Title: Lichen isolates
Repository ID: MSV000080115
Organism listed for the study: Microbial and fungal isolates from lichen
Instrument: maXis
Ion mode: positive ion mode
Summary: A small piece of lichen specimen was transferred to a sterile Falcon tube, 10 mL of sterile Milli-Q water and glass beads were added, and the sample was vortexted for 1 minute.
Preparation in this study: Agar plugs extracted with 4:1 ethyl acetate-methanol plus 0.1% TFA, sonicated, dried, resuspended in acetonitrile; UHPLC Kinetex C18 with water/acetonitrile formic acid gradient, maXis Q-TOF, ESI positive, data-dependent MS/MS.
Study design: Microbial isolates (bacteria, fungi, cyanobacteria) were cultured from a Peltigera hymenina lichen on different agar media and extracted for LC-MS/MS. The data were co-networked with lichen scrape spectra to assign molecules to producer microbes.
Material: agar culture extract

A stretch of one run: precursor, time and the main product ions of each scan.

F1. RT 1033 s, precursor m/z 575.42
[106.93, 45]
[281.94, 31]
[300.96, 34]
[363.46, 35]
[496.06, 31]
[506.65, 36]
[527.95, 33]
[538.73, 32]
[560.98, 35]
[573.25, 32]
[573.40, 38]
[575.29, 35]
[575.41, 999]
[575.73, 32]

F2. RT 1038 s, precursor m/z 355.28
[141.88, 97]
[196.47, 88]
[218.02, 84]
[221.96, 86]
[223.13, 84]
[242.89, 114]
[266.29, 77]
[271.76, 86]
[285.99, 97]
[315.15, 108]
[325.83, 86]
[336.60, 86]
[350.24, 80]
[355.28, 999]

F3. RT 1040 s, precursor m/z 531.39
[101.97, 21]
[200.95, 19]
[244.81, 20]
[267.84, 25]
[306.37, 23]
[346.83, 20]
[396.79, 19]
[405.31, 26]
[473.49, 22]
[511.42, 23]
[517.18, 19]
[523.17, 22]
[528.18, 25]
[531.39, 999]

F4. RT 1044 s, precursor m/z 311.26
[56.07, 66]
[71.94, 61]
[82.53, 64]
[155.72, 64]
[161.05, 67]
[175.61, 60]
[199.99, 75]
[256.47, 70]
[278.00, 66]
[292.39, 72]
[309.13, 61]
[309.20, 146]
[311.14, 113]
[311.26, 999]

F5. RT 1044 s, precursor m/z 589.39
[109.43, 98]
[147.09, 98]
[173.07, 92]
[184.89, 88]
[226.96, 88]
[242.93, 86]
[311.25, 121]
[318.05, 94]
[331.22, 100]
[429.06, 90]
[454.85, 102]
[478.32, 92]
[587.39, 88]
[589.39, 999]

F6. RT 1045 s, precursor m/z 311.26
[73.70, 47]
[100.24, 47]
[130.15, 48]
[135.00, 57]
[172.99, 58]
[193.08, 48]
[203.41, 51]
[291.31, 62]
[299.27, 57]
[300.05, 46]
[309.13, 85]
[309.20, 154]
[311.21, 47]
[311.26, 999]

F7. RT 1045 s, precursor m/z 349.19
[57.96, 69]
[115.16, 66]
[123.91, 67]
[126.08, 66]
[152.18, 74]
[158.07, 66]
[228.71, 80]
[275.15, 58]
[283.16, 74]
[330.06, 55]
[333.29, 63]
[333.39, 60]
[349.18, 999]
[349.24, 121]

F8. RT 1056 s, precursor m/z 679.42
[108.59, 68]
[150.13, 65]
[158.96, 70]
[222.07, 61]
[236.09, 61]
[299.08, 59]
[379.25, 77]
[410.78, 65]
[536.47, 57]
[596.50, 69]
[609.31, 57]
[633.77, 60]
[677.42, 97]
[679.42, 999]

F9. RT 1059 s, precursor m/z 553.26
[99.04, 110]
[234.83, 107]
[249.05, 103]
[281.90, 116]
[325.32, 107]
[352.90, 97]
[445.54, 97]
[478.41, 107]
[529.33, 105]
[550.62, 150]
[551.49, 97]
[551.63, 122]
[553.25, 999]
[553.38, 219]

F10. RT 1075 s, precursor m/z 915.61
[158.97, 65]
[226.95, 86]
[310.84, 61]
[383.28, 52]
[405.13, 50]
[430.92, 56]
[645.34, 281]
[646.36, 53]
[671.08, 51]
[673.36, 85]
[764.12, 51]
[881.03, 63]
[911.67, 55]
[915.60, 999]

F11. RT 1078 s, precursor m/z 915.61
[158.96, 27]
[226.96, 55]
[285.06, 28]
[287.19, 42]
[304.97, 29]
[362.94, 29]
[365.12, 30]
[492.85, 29]
[645.34, 235]
[673.38, 54]
[674.37, 43]
[675.39, 35]
[821.86, 28]
[915.60, 999]

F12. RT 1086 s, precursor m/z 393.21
[77.63, 76]
[91.97, 76]
[129.98, 74]
[157.74, 83]
[173.08, 79]
[190.94, 100]
[223.09, 81]
[226.95, 79]
[277.69, 72]
[293.21, 71]
[315.19, 81]
[319.42, 81]
[329.21, 78]
[393.21, 999]
